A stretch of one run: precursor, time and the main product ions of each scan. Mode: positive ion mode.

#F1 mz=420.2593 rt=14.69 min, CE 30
71.7728,86
97.0064,91
158.2133,86
242.9828,100

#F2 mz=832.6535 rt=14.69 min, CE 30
95.5658,3
102.0550,6
118.7636,3
132.8103,3
184.0729,100
351.5884,4
774.6010,6

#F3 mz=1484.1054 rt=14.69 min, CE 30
184.0739,4
351.1534,3
361.2730,51
373.8754,3
392.2914,13
591.5338,100
592.5369,6
630.1471,3
959.2656,4
1015.1122,3
1019.5096,3

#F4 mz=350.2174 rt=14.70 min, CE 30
52.2415,100
91.3589,95
95.8651,100
101.4716,91

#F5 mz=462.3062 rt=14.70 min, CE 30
72.5082,100
86.9403,86
103.2980,77
103.3074,65
124.3068,76
134.2566,80
340.2964,95

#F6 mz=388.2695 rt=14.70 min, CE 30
54.7323,72
75.3729,83
77.8838,67
78.2059,85
88.1122,100
115.7979,73
129.3007,73
173.4675,79
311.0834,69

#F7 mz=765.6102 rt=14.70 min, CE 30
95.0854,19
119.9434,17
120.9662,68
164.0081,100
184.0729,43
185.0755,24
249.1574,17
250.2525,19
307.3034,18
508.8747,22
603.5381,67
625.5187,75
723.4917,25

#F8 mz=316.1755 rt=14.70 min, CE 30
52.3324,56
58.8372,62
67.9358,65
75.2208,64
90.0499,67
101.2135,65
111.0440,100
116.1642,70

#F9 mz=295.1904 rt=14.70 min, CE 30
69.8461,98
71.5550,100
94.8201,88
143.8786,96
162.4807,100

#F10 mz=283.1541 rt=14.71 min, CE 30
90.7487,99
121.4845,81
158.5459,85
211.0223,100
233.7898,84

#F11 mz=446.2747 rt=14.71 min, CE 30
67.0271,93
84.0303,99
112.8460,86
305.0135,100

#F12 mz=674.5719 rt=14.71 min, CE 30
112.6134,100
338.6693,87
348.5531,87
351.7255,85

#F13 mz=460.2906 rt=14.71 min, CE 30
59.9489,44
79.0854,49
109.1298,48
110.1096,42
159.0658,100
376.0618,54
383.3222,54

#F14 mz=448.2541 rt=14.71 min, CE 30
88.1121,100
205.9185,58
357.0092,62
404.4446,53
439.2011,52

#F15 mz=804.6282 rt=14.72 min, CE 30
86.0962,6
87.0999,2
125.0001,3
184.0731,100
185.0764,37
186.0776,34
187.0809,6
804.6285,2

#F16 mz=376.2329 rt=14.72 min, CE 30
52.0127,79
88.1118,84
100.8829,82
112.8762,79
324.1504,92
371.8601,100

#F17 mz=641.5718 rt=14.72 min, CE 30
113.0599,100
269.1459,94
284.8629,94

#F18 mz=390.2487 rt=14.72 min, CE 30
85.7819,11
90.5488,12
149.0227,100
167.0336,20

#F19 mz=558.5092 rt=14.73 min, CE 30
62.8880,90
158.8363,79
185.7792,85
308.7540,100

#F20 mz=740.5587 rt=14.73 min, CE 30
212.6896,60
363.2902,100

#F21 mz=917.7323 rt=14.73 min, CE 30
117.9393,2
184.0731,100
300.0147,4
301.0130,3
504.3445,5
518.3672,3
519.3636,2
800.6125,9
801.6492,2

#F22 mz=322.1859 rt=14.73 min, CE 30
64.9710,87
110.8914,100
212.0845,90
253.0367,88
299.2230,90

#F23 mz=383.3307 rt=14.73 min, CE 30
70.9049,29
99.0767,27
119.0649,26
176.7931,28
247.0280,32
328.8536,29
380.9632,27
383.3319,100

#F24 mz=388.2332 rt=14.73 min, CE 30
71.9218,100
102.0458,87
124.8615,87
273.9039,95
281.2243,94
303.2781,92

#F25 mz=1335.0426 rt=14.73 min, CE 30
222.7809,95
338.6714,100

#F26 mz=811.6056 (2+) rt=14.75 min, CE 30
184.0729,100
185.0765,3
504.3456,6
518.3637,3
617.5466,4
639.5315,13
640.5370,3
655.0197,2
763.5245,10
764.5293,4
800.6179,4
822.5972,17
823.6036,4
1511.5837,2

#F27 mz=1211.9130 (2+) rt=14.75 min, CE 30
184.0730,100
185.0776,7
504.3451,16
518.3615,7
535.8849,5
617.5507,6
639.5294,20
640.5380,6
763.5198,14
764.5312,6
800.6115,9
801.6161,7
822.5959,26
823.6035,13

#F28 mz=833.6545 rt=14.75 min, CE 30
119.0516,10
123.1372,10
184.0732,100
722.7668,11
725.2607,10

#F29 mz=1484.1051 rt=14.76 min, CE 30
171.1875,46
184.0717,43
263.0798,44
292.9177,39
560.3800,51
591.5327,100
592.5410,90
593.5493,52
979.0570,46

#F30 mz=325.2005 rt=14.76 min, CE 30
76.4958,90
102.9041,94
179.9112,100

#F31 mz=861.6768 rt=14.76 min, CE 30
184.0728,100
185.0777,25
205.1455,14
392.1813,14
560.1609,13
621.1143,14
633.8247,14
705.6426,14

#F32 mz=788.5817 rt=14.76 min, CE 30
167.9790,3
184.0731,100
185.0772,11
304.2299,3
376.2336,4

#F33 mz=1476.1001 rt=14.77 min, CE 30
152.8455,9
223.7772,10
276.0781,12
591.5331,79
592.5398,84
603.5356,100
604.5394,46
1457.7032,13

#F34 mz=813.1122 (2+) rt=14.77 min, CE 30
151.8024,2
184.0730,100
185.0767,7
358.6982,2
504.3437,2
600.7397,2
639.5314,3
640.5339,2
721.5969,2
764.5277,3
765.5228,3
823.6133,3
824.6146,3
894.2103,2

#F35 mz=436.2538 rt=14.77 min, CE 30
50.8247,77
99.0448,80
149.0218,100
266.9911,73

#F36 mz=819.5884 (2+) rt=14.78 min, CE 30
174.2690,40
261.4556,37
330.0265,38
504.3447,75
518.3641,100
843.1552,40

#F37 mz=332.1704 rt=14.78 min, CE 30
76.0267,80
81.2430,87
82.2854,87
85.0483,89
138.4089,72
198.1265,100
321.5963,85

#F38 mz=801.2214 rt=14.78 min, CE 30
86.0962,3
124.9995,2
184.0733,100
185.0765,4

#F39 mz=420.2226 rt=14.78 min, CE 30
50.5147,85
51.9833,81
53.5001,97
61.5242,79
66.5973,100
81.6450,82
117.5013,98
235.0784,79

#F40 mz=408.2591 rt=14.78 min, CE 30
81.6848,76
113.0596,100
119.3195,77
192.3075,84
310.3724,64

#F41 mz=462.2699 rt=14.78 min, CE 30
116.9204,100
158.0198,93

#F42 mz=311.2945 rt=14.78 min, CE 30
300.4206,100

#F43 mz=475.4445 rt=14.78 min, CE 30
93.9154,81
203.2257,88
277.2798,87
364.8136,100

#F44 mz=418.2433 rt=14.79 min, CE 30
69.7487,85
94.2737,89
96.4035,95
169.0270,100
194.8386,81
371.2891,98

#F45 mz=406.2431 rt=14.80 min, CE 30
61.8703,100
76.9380,91

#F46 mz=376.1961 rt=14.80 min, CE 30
51.6674,100
77.6793,92
99.8835,96

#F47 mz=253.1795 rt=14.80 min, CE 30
53.8076,97
58.9875,100

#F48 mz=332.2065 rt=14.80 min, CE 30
59.0606,100
87.8647,85
88.1125,90
292.7489,81

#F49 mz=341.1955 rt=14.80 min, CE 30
69.0118,89
75.2054,100
108.8161,90
163.9052,83

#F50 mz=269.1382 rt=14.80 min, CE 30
80.0071,76
109.1016,82
112.0910,94
241.3017,100

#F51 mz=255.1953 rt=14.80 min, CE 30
53.4761,100
64.6383,99
87.5632,98
195.1394,91
207.5296,96

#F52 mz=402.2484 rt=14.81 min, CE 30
88.1123,100
99.0176,75
189.1285,82
348.7237,77

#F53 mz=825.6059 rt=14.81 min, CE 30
146.9810,25
147.9864,5
148.9861,4
184.0732,100
185.0767,4
326.0534,3
620.5633,6
641.5404,10
642.5464,11
766.5372,7
817.1783,4
825.6149,10

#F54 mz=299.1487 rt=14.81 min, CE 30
56.3302,90
73.1567,87
84.3051,96
124.2205,96
266.6815,100

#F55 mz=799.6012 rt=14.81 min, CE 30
86.0962,3
124.9994,2
184.0732,100

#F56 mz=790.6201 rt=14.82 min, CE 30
86.0964,3
164.8255,2
173.1847,3
184.0729,100
185.0767,18
186.0781,7
287.1936,3
422.7306,3
502.3582,3

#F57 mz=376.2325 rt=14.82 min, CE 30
88.1117,93
91.1236,100
123.1326,95
182.8649,92

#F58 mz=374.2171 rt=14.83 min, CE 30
73.0895,78
87.0432,74
88.1121,100
164.1251,97

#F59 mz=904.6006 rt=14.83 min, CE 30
144.8716,21
146.9818,86
171.8805,16
184.0733,56
617.5534,37
639.5297,80
763.5261,69
822.5909,100

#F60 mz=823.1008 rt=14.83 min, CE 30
86.0962,19
95.0854,3
97.1008,2
109.1009,3
146.9816,100
184.0731,3
467.2524,3
481.2651,2
617.5500,26
618.5522,11
639.5313,49
640.5349,22
763.5240,27
764.5273,14

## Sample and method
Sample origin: Caenorhabditis elegans
Instrument: Thermo Orbitrap ID-X Tribrid
Run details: genotype: wild type; method: positive mode lipidomics, C18; time: day 1 adult; material: whole worms (day 1 adults); medium: NGM plates with OP50, 51 mM NaCl; chromatography: Reversed phase; Thermo Accucore Vanquish C18+ UHPLC (100 x 2.1mm, 1.5um)
Title: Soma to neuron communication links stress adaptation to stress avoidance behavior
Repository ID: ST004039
